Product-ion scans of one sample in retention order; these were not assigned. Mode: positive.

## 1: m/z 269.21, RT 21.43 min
m/z 251.059 : 10000, 223.175 : 2059, 233.046 : 1854, 241.059 : 1615, 213.058 : 1171, 209.106 : 1158, 227.154 : 953, 168.973 : 814, 252.108 : 745, 205.033 : 533, 193.133 : 442, 191.115 : 432.

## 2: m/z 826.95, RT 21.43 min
m/z 610.887 : 10000, 509.032 : 8893, 366.873 : 8798, 699.224 : 8696, 278.122 : 8490, 753.481 : 7743, 764.339 : 6913, 790.013 : 6814, 683.181 : 6087, 809.555 : 5593, 491.181 : 4632, 479.115 : 4462, 666.285 : 4427, 427.278 : 4379, 506.371 : 3976, 797.198 : 3634, 433.210 : 3632, 628.334 : 3457.

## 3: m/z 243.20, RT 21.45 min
m/z 225.059 : 10000, 207.052 : 8301, 189.080 : 1472, 201.204 : 781, 197.132 : 693, 215.207 : 558, 226.066 : 484, 198.988 : 475, 199.866 : 471.

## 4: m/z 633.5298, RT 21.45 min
m/z 615.031 : 10000, 616.161 : 4128, 597.123 : 2620, 587.234 : 2219, 570.805 : 1304, 437.174 : 1194, 445.453 : 1041, 553.434 : 1022, 365.237 : 969, 601.072 : 963, 301.196 : 922, 572.405 : 845, 589.199 : 785, 488.135 : 776, 318.996 : 699, 443.336 : 639, 530.602 : 606, 458.146 : 542.

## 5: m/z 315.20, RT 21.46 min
m/z 297.094 : 10000, 269.180 : 5469, 287.077 : 1187, 241.054 : 1146, 279.285 : 905, 273.159 : 705, 251.205 : 640, 255.252 : 589.

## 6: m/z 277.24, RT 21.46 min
m/z 151.007 : 10000, 259.059 : 7563, 132.978 : 2639, 235.125 : 1959, 89.016 : 1123, 215.162 : 905, 221.111 : 900, 241.150 : 720, 231.254 : 709, 249.128 : 692, 260.066 : 685, 217.146 : 656, 171.114 : 625, 233.128 : 510, 207.227 : 502.

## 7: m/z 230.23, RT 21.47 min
m/z 131.081 : 10000, 130.091 : 5122, 212.052 : 3789, 157.080 : 1141, 156.193 : 886, 202.097 : 544, 213.053 : 447.

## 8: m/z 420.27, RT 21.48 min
m/z 402.149 : 10000, 297.200 : 3650, 403.094 : 3618, 315.182 : 1925, 378.128 : 1489, 376.178 : 1465, 339.176 : 1242, 385.161 : 1028, 356.318 : 936, 265.052 : 893, 384.418 : 869, 218.072 : 840, 305.102 : 785, 377.361 : 759, 330.953 : 723, 382.366 : 714, 375.147 : 710, 225.230 : 678.

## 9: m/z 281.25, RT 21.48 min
m/z 263.166 : 10000, 235.139 : 1527, 245.132 : 1450, 223.072 : 878, 253.152 : 840, 206.920 : 721, 193.075 : 685, 221.185 : 679, 211.160 : 630, 264.143 : 533, 225.062 : 530, 254.203 : 527, 237.064 : 480, 183.063 : 465, 239.197 : 445, 177.108 : 408.

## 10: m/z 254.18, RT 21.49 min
m/z 198.023 : 10000, 197.082 : 5303, 236.032 : 2305, 204.202 : 1781, 205.147 : 1137, 218.242 : 596, 148.160 : 569, 162.149 : 525, 226.096 : 438, 236.991 : 407.

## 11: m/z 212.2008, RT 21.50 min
m/z 130.093 : 10000, 155.992 : 1511, 82.959 : 1241, 194.167 : 547.

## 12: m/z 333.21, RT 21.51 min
m/z 315.076 : 10000, 297.180 : 3723, 305.117 : 1307, 287.308 : 1167, 289.109 : 1136, 269.046 : 868, 251.165 : 648, 273.146 : 566, 279.171 : 501, 316.255 : 499, 277.160 : 461, 271.052 : 437, 301.086 : 400.

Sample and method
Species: Spheciospongia vesparium
Mass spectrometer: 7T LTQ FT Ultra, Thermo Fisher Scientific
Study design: Dissolved organic matter in reef seawater was profiled to test how sponge metabolism changes its composition. Seawater entering (inhalant) and exiting (exhalent) two Caribbean sponge species was compared with off reef seawater.
Run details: setting: near-shore hard bottom reef; treatment: exhalent seawater; method: reverse phase LC, positive ESI, FT-ICR; material: seawater dissolved organic matter extract
Data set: MetaboLights MTBLS281 - GNPS Sponge exhalent seawater contains a unique chemical profile of dissolved organic matter
MassIVE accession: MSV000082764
